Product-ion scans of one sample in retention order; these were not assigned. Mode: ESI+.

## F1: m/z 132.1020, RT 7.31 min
72.0456  3.59 / 72.0819  11.88 / 86.0974  100.00 / 87.0928  1.22 / 87.1008  3.52 / 88.0225  2.73 / 88.0767  11.51 / 114.0921  19.96 / 116.1077  1.32 / 132.1025  5.33

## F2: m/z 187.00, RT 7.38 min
83.0865  2.99 / 88.0225  29.32 / 104.9931  100.00 / 105.0489  1.48 / 105.9963  1.18 / 142.0691  1.64

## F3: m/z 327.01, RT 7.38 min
98.9850  100.00 / 104.9931  1.76 / 107.9676  1.86 / 174.9929  64.65 / 251.0010  30.03 / 251.0258  1.51 / 327.0077  3.35

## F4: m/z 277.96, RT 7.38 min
57.0710  4.56 / 104.9931  100.00 / 107.9675  14.95 / 149.0239  41.16 / 157.0501  17.49 / 158.0537  1.57 / 203.0917  1.32 / 207.0263  1.35

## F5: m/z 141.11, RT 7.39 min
58.0663  10.66 / 71.0614  5.29 / 85.0770  52.81 / 98.0721  30.14 / 98.9762  18.66 / 112.0877  100.00 / 116.9867  24.85 / 119.0197  6.64 / 134.9971  20.88 / 136.0005  5.29

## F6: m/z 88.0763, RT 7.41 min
70.0662  24.46 / 72.0455  7.31 / 72.0819  15.37 / 88.0767  100.00

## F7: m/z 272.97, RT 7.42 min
104.9931  8.74 / 107.9677  19.06 / 186.9968  3.63 / 196.1127  4.04 / 203.0329  36.16 / 272.9705  100.00

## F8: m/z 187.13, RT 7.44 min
83.0865  3.83 / 88.0225  29.37 / 104.9931  100.00 / 105.0488  1.42 / 105.9967  2.28 / 142.0691  1.47 / 187.1270  40.26

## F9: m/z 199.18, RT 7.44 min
74.0975  36.72 / 98.9761  5.98 / 100.0766  11.92 / 116.9727  14.89 / 116.9863  6.00 / 131.9960  11.22 / 134.9975  5.40 / 157.9752  30.74 / 175.9859  100.00 / 199.1812  37.82

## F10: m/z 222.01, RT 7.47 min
98.9762  72.80 / 116.9867  70.85 / 134.9971  54.15 / 140.0024  50.29 / 149.0240  14.86 / 158.0132  100.00 / 176.0239  11.56 / 180.9791  28.74 / 180.9946  6.06 / 198.9903  27.10

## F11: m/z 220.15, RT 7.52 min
62.9828  11.62 / 114.0920  29.97 / 203.1440  10.77 / 205.1594  100.00 / 212.8672  9.00

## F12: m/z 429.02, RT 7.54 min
59.0615  100.00 / 107.9670  1.75 / 138.9929  8.63 / 330.9205  2.16 / 343.9536  2.63 / 361.9630  31.69 / 370.9640  90.67 / 371.9593  8.52 / 402.0074  14.78 / 429.0161  5.96

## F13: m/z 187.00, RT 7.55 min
83.0865  4.45 / 88.0225  31.79 / 104.9931  100.00 / 105.0489  2.07 / 142.0692  2.17

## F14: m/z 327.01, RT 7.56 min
98.9851  100.00 / 104.9935  1.58 / 174.9929  66.06 / 251.0012  30.62 / 327.0100  4.41

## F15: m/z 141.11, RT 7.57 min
58.0662  9.76 / 71.0615  7.56 / 85.0770  49.34 / 98.0721  27.89 / 98.9763  22.44 / 112.0877  100.00 / 116.9866  26.27 / 119.0201  6.02 / 134.9970  23.11 / 136.0002  4.59

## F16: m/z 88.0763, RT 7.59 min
70.0661  24.34 / 72.0454  6.30 / 72.0818  14.94 / 88.0766  100.00

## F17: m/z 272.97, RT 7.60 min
99.1248  3.56 / 107.9679  4.68 / 203.0336  39.38 / 229.0469  3.82 / 272.9711  100.00

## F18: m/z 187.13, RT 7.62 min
83.0865  4.12 / 88.0224  41.38 / 104.9930  100.00 / 105.9963  2.35 / 142.0688  2.22 / 187.1270  52.88

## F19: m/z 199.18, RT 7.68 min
74.0975  39.75 / 100.0765  13.02 / 116.9728  15.67 / 116.9863  6.98 / 131.9962  11.57 / 134.9971  6.37 / 157.9754  34.16 / 175.9859  100.00 / 176.9880  5.84 / 199.1815  41.55

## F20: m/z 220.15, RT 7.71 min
57.0152  8.66 / 114.0923  19.30 / 201.2054  8.45 / 203.1439  13.05 / 205.1597  100.00

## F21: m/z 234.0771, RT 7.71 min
88.0224  4.78 / 107.9676  1.75 / 112.0742  16.08 / 144.9936  65.77 / 155.0704  1.79 / 173.0814  5.22 / 187.8836  1.77 / 210.8990  5.11 / 217.1081  24.27 / 234.0779  100.00

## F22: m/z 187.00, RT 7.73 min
83.0865  6.15 / 88.0225  44.56 / 104.9931  100.00 / 105.0488  2.29 / 142.0692  2.45

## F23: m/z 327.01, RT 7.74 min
98.9850  100.00 / 104.9931  1.22 / 107.9673  1.18 / 116.9955  1.19 / 174.9929  56.79 / 251.0010  25.88 / 327.0091  3.99

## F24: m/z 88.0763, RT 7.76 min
70.0662  25.37 / 72.0454  6.70 / 72.0818  18.58 / 88.0766  100.00

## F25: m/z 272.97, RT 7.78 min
107.9676  4.81 / 203.0331  18.03 / 272.9706  100.00

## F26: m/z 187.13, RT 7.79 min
83.0865  6.33 / 88.0225  45.63 / 104.9931  100.00 / 105.0490  1.86 / 105.9966  2.20 / 142.0689  2.18 / 187.1271  63.23

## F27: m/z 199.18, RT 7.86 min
74.0975  52.88 / 98.9762  7.06 / 100.0765  16.48 / 116.9727  17.15 / 116.9863  6.73 / 131.9961  10.50 / 134.9970  5.37 / 157.9753  34.47 / 175.9859  100.00 / 199.1814  48.68

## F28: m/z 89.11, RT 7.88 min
55.0553  5.28 / 70.0662  28.16 / 71.0695  3.12 / 72.0454  31.11 / 72.0818  100.00 / 73.0851  2.59

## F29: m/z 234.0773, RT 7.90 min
88.0225  4.79 / 112.0740  16.02 / 144.9935  65.62 / 155.0718  1.40 / 173.0815  4.86 / 179.1078  1.41 / 187.8834  1.77 / 210.8994  8.58 / 217.1080  24.32 / 234.0778  100.00

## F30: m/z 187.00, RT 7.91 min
83.0866  10.05 / 88.0225  72.53 / 104.9931  100.00 / 105.0487  1.34 / 105.9971  1.55 / 142.0691  4.76

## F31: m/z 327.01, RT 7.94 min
98.9851  100.00 / 107.9674  1.29 / 116.9955  1.18 / 174.9929  72.85 / 251.0011  30.98 / 327.0097  3.52

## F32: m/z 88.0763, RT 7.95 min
70.0662  23.56 / 72.0454  7.33 / 72.0818  16.10 / 88.0766  100.00

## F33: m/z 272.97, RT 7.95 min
104.9929  4.46 / 107.9677  5.19 / 203.0331  23.27 / 212.0720  2.84 / 272.9705  100.00

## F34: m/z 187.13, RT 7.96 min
83.0865  9.77 / 88.0225  68.70 / 104.9931  83.98 / 105.0490  3.06 / 105.9961  1.02 / 142.0689  3.41 / 187.1270  100.00

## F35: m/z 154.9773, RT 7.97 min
58.0662  2.46 / 59.0741  4.66 / 69.9619  5.87 / 71.9414  1.71 / 95.0612  91.70 / 109.1020  1.73 / 131.9314  2.83 / 131.9618  63.53 / 149.9726  100.00 / 154.9780  7.66

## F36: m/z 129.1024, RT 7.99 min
57.0709  2.16 / 69.0709  1.79 / 70.0410  7.73 / 74.0976  1.78 / 87.0675  59.62 / 88.0767  7.98 / 100.0767  1.53 / 112.0769  1.99 / 112.1003  25.59 / 129.1029  100.00

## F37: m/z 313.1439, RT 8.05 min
91.0551  100.00 / 92.0585  4.91 / 107.9674  1.09 / 149.0240  52.88 / 150.0269  3.12 / 205.0871  4.39 / 272.9705  13.45

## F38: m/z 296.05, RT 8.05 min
88.0767  25.63 / 122.8884  4.14 / 184.0200  100.00 / 240.0819  55.18 / 250.9889  6.08 / 269.0349  14.62

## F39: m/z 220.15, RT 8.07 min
114.0923  8.98 / 203.1442  12.27 / 205.1597  100.00 / 207.7598  6.23

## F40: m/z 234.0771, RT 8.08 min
88.0225  4.63 / 101.0605  3.82 / 112.0738  12.73 / 144.9936  67.82 / 173.0814  4.03 / 179.1078  3.97 / 187.8829  1.29 / 210.8996  7.34 / 217.1080  20.94 / 234.0778  100.00

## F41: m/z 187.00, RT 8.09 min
83.0864  13.29 / 88.0225  100.00 / 104.9931  79.54 / 105.0490  2.44 / 130.9392  1.47 / 142.0691  4.68

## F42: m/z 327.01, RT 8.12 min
98.9851  100.00 / 116.9954  1.22 / 174.9929  58.94 / 251.0011  21.86 / 327.0081  2.68

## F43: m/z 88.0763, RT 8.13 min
55.0554  0.67 / 70.0662  25.61 / 72.0455  6.96 / 72.0818  13.40 / 88.0766  100.00

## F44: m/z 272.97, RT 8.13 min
50.0586  2.23 / 58.0182  3.07 / 79.9520  2.95 / 97.9159  2.96 / 107.9671  4.28 / 196.1157  2.92 / 203.0339  15.89 / 272.9705  100.00

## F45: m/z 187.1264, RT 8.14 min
55.0553  1.32 / 83.0864  13.02 / 88.0224  81.49 / 89.0259  1.47 / 104.9930  43.43 / 105.0490  3.67 / 142.0688  5.44 / 187.1270  100.00

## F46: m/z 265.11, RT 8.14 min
107.9676  2.15 / 122.0719  100.00 / 123.0755  4.56 / 144.0483  26.05 / 223.9775  6.02 / 241.9881  10.81 / 256.0030  2.80 / 265.1125  6.21

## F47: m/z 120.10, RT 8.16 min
58.0662  21.90 / 63.9798  0.70 / 76.0767  1.63 / 96.1319  0.78 / 102.0921  45.61 / 120.1026  100.00

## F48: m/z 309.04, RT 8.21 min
59.0615  29.66 / 101.0604  1.19 / 117.0920  1.26 / 122.0719  100.00 / 123.0751  4.27 / 187.0596  2.99 / 188.0555  23.03

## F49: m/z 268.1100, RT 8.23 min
81.0456  1.40 / 122.0719  100.00 / 123.0755  20.83 / 124.0717  1.02 / 124.0793  3.64 / 144.0482  1.37 / 145.0518  2.92 / 146.0439  23.96 / 147.0475  2.85 / 268.1125  1.14

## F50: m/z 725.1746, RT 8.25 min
265.1123  3.94 / 358.0180  5.32 / 368.0138  7.21 / 461.0720  48.07 / 483.0485  92.97 / 484.0514  6.94 / 582.1361  22.44 / 604.1128  63.48 / 605.1160  6.90 / 725.1770  100.00

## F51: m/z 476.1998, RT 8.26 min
122.0718  59.67 / 144.0482  18.01 / 212.0956  100.00 / 213.0988  3.52 / 239.0962  4.10 / 265.1125  54.05 / 266.1148  2.90 / 295.1035  2.94 / 333.1597  47.88 / 476.2005  22.03

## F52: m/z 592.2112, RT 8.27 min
122.0719  100.00 / 144.0483  26.61 / 265.1125  85.55 / 266.1150  5.51 / 305.0579  7.52 / 307.0559  3.68 / 327.0346  6.93 / 329.0322  4.61 / 448.0984  5.53 / 450.0965  3.86

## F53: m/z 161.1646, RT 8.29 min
72.0818  100.00 / 73.0850  2.41 / 116.1077  60.74 / 117.1111  2.61 / 161.1654  45.12

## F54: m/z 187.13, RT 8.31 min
83.0865  6.03 / 88.0225  43.19 / 104.9931  100.00 / 105.0489  1.29 / 105.9962  2.37 / 142.0690  2.69 / 187.1270  60.84

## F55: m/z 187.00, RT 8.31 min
83.0864  5.68 / 88.0224  45.04 / 104.9930  100.00 / 105.0489  2.83 / 105.9965  2.18 / 142.0695  2.62

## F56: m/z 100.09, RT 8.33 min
55.0554  3.72 / 56.9658  1.59 / 59.0615  50.68 / 71.0614  100.00 / 72.0647  2.65 / 72.0817  1.54 / 83.0865  9.08 / 100.0877  18.03

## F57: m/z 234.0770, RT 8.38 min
88.0224  4.29 / 112.0740  15.19 / 144.9935  70.36 / 163.0030  1.34 / 173.0816  3.70 / 193.1329  1.32 / 194.0178  1.41 / 217.0346  3.66 / 217.1077  17.94 / 234.0778  100.00

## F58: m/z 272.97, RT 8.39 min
81.0974  5.76 / 82.0921  4.80 / 83.9758  5.02 / 107.9676  6.57 / 203.0334  42.68 / 205.9087  5.07 / 212.8778  6.40 / 248.7178  5.36 / 250.7970  4.81 / 272.9704  100.00

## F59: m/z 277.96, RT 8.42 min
57.0710  3.05 / 104.9932  100.00 / 107.9677  5.76 / 149.0240  26.66 / 157.0503  11.71 / 158.0543  1.06 / 158.9979  1.25 / 189.0077  3.37 / 203.0921  1.21

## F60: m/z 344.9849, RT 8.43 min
104.9931  61.72 / 180.9801  1.27 / 262.9824  100.00 / 263.9861  3.34 / 344.9860  13.77

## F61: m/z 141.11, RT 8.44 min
71.0614  9.05 / 85.0770  54.36 / 98.0722  27.80 / 98.9762  60.31 / 112.0877  100.00 / 116.9867  74.40 / 117.9901  10.97 / 119.0196  18.80 / 134.9971  62.94 / 136.0007  9.40

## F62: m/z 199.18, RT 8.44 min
74.0975  29.32 / 98.9763  8.38 / 100.0765  9.50 / 116.9727  14.94 / 116.9864  11.61 / 131.9961  13.57 / 134.9971  9.05 / 157.9754  35.82 / 175.9859  100.00 / 199.1813  32.03

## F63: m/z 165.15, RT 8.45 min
88.1068  34.81 / 101.0090  4.15 / 119.0196  31.76 / 120.0204  3.65 / 124.0249  7.96 / 137.0299  8.86 / 142.0354  100.00 / 143.0367  14.75 / 148.1274  35.35 / 160.0460  16.72

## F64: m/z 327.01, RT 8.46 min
98.9850  100.00 / 104.9931  2.06 / 174.9928  73.10 / 175.9965  1.05 / 251.0008  31.57 / 322.0231  1.09 / 327.0098  4.97

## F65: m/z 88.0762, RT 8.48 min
70.0662  25.46 / 72.0454  6.56 / 72.0818  16.37 / 88.0766  100.00

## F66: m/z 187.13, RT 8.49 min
83.0865  5.09 / 88.0224  39.72 / 104.9930  100.00 / 105.0490  2.03 / 105.9963  2.56 / 142.0688  1.96 / 187.1266  54.05

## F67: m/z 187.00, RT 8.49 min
83.0864  4.78 / 88.0224  43.53 / 104.9930  100.00 / 105.0491  1.79 / 105.9964  1.12 / 142.0691  2.67

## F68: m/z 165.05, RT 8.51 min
88.1068  34.03 / 101.0089  4.24 / 119.0196  31.64 / 124.0249  6.38 / 137.0300  9.70 / 142.0355  100.00 / 143.0367  9.20 / 148.1275  34.74 / 160.0461  19.42 / 161.0471  2.41

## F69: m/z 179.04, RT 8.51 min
59.0502  1.17 / 85.0292  1.55 / 88.0225  7.48 / 120.9823  5.39 / 127.0398  2.73 / 138.9932  100.00 / 139.9968  1.14 / 162.0092  3.75

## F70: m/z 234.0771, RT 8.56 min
88.0226  5.51 / 112.0737  15.25 / 144.9935  69.14 / 173.0335  8.11 / 173.0814  6.95 / 175.0293  4.82 / 191.0441  2.94 / 217.0342  2.84 / 217.1073  23.22 / 234.0778  100.00

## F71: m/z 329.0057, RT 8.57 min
98.9850  100.00 / 104.9930  17.30 / 174.9927  41.41 / 176.9897  17.03 / 247.0048  19.38 / 248.0061  1.05 / 251.0012  6.44 / 252.9977  16.05 / 329.0055  3.89

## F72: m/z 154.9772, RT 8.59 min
58.0662  1.13 / 69.9620  6.48 / 71.9413  1.90 / 95.0613  20.45 / 110.9883  1.24 / 113.9515  2.08 / 131.9619  64.45 / 149.9725  100.00 / 150.9758  1.04 / 154.9780  7.56

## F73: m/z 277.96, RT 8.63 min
57.0711  3.41 / 104.9931  100.00 / 107.9676  2.99 / 149.0240  29.10 / 157.0502  14.59 / 158.9972  5.51 / 170.9973  2.98 / 177.0075  4.44 / 189.0082  5.86 / 207.0193  3.66

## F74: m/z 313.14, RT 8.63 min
91.0552  100.00 / 92.0585  4.24 / 98.9768  1.24 / 149.0241  53.66 / 150.0269  2.83 / 205.0868  3.35 / 271.9409  2.96 / 272.9716  6.22 / 289.9513  14.64 / 307.9613  5.99

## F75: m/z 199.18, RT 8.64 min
74.0975  27.49 / 98.9762  13.35 / 100.0766  9.15 / 116.9728  17.05 / 116.9863  13.31 / 131.9960  13.43 / 134.9971  12.48 / 157.9753  34.57 / 175.9859  100.00 / 199.1813  30.30

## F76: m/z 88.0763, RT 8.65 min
70.0662  24.58 / 72.0454  6.64 / 72.0818  17.72 / 88.0766  100.00

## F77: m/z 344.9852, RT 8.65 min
104.9930  68.95 / 180.9791  1.89 / 193.8907  1.07 / 262.9822  100.00 / 263.9859  1.95 / 280.9948  1.01 / 344.9859  14.31

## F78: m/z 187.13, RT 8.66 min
83.0866  6.87 / 88.0225  51.17 / 104.9931  100.00 / 105.0488  1.20 / 105.9963  2.37 / 142.0690  2.49 / 187.1269  71.97

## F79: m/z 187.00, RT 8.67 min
83.0863  6.05 / 88.0225  50.34 / 104.9931  100.00 / 105.0489  3.17 / 105.9964  1.94 / 130.9391  1.14 / 142.0689  2.98

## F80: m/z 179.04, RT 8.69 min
59.0501  1.66 / 73.0295  1.92 / 76.9850  1.08 / 85.0293  5.62 / 88.0225  14.31 / 120.9829  2.61 / 127.0398  4.30 / 138.9932  100.00 / 145.0496  5.11 / 162.0093  5.47

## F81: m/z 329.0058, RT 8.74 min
98.9850  100.00 / 104.9931  22.66 / 174.9929  37.92 / 176.9895  18.70 / 247.0047  19.90 / 248.0069  1.62 / 251.0007  6.01 / 252.9982  14.38 / 329.0071  4.69

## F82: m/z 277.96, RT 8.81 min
57.0710  2.51 / 104.9931  100.00 / 107.9678  1.19 / 149.0239  21.56 / 157.0501  10.78 / 158.0533  1.12 / 158.9971  1.10 / 189.0073  2.69 / 277.9593  1.10

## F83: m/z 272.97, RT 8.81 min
98.9762  5.57 / 107.9678  4.86 / 116.9864  5.76 / 144.1168  4.25 / 203.0332  23.39 / 205.2045  4.84 / 212.8931  4.74 / 272.9707  100.00

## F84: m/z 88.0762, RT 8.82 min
70.0662  25.02 / 72.0454  7.06 / 72.0818  25.34 / 88.0766  100.00

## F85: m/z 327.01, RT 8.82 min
98.9850  100.00 / 104.9933  1.79 / 116.9955  1.07 / 174.9928  64.99 / 251.0008  25.66 / 304.9270  1.24 / 327.0103  3.42

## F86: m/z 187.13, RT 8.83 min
83.0865  5.98 / 88.0225  45.92 / 104.9931  100.00 / 105.0488  2.31 / 105.9964  1.86 / 142.0690  2.31 / 187.1270  63.53

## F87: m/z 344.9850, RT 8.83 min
104.9931  66.50 / 180.9792  3.03 / 198.9893  1.16 / 262.9823  100.00 / 263.9852  4.12 / 344.9862  13.75

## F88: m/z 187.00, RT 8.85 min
83.0865  6.60 / 88.0224  49.88 / 104.9931  100.00 / 105.0487  1.01 / 105.9965  1.08 / 142.0688  2.29

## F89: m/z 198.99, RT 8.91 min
74.0974  24.06 / 98.9762  9.81 / 100.0765  6.68 / 116.9727  14.55 / 116.9862  11.02 / 131.9959  11.90 / 134.9969  8.59 / 152.9697  3.85 / 157.9752  35.18 / 175.9858  100.00

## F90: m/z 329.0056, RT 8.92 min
98.9850  100.00 / 104.9931  20.24 / 116.9953  1.21 / 174.9928  38.45 / 176.9897  17.37 / 247.0046  22.24 / 248.0067  1.47 / 251.0010  7.92 / 252.9978  9.86 / 329.0065  4.57

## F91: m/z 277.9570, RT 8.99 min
57.0709  2.99 / 104.9930  100.00 / 149.0238  24.49 / 157.0499  10.83

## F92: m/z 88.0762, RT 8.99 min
70.0661  24.61 / 72.0454  6.76 / 72.0818  30.66 / 88.0766  100.00

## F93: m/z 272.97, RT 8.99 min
98.9763  3.73 / 174.8999  4.01 / 203.0329  17.82 / 213.2305  4.31 / 272.9708  100.00

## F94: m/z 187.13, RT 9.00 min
83.0864  5.95 / 88.0224  56.88 / 104.9930  100.00 / 105.0488  1.41 / 105.9966  2.40 / 130.9388  1.18 / 142.0693  3.33 / 187.1269  74.90

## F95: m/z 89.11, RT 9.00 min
55.0553  1.85 / 70.0662  14.04 / 72.0454  16.94 / 72.0818  100.00 / 73.0850  2.91

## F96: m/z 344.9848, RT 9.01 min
104.9931  66.11 / 180.9790  1.56 / 198.9894  3.03 / 262.9823  100.00 / 263.9850  2.94 / 344.9861  12.44

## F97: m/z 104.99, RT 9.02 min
58.0663  36.11 / 67.8813  4.84 / 70.0662  68.85 / 79.9685  4.57 / 88.0767  100.00 / 100.0930  5.74

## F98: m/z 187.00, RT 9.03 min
83.0866  6.99 / 88.0224  54.88 / 104.9931  100.00 / 105.0491  1.46 / 109.1021  1.04 / 142.0689  2.70

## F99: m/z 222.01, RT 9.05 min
98.9761  67.48 / 116.9865  74.27 / 134.9969  57.76 / 140.0023  49.37 / 149.0238  5.03 / 153.0069  6.34 / 158.0131  100.00 / 176.0236  11.19 / 180.9790  29.71 / 198.9897  31.25

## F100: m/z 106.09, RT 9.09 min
58.0663  15.16 / 62.0611  0.87 / 70.0662  61.96 / 71.0692  1.08 / 88.0766  83.25 / 89.0797  1.32 / 89.0845  2.30 / 106.0870  100.00

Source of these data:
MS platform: Q Exactive
Preparation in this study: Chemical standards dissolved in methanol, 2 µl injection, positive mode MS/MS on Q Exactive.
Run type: standard
Extract: methanol
Material: chemical standards of root exudate compounds
Method: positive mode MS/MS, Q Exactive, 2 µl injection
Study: Library of exudate compounds
Keywords: Exudates, compounds, LCMS
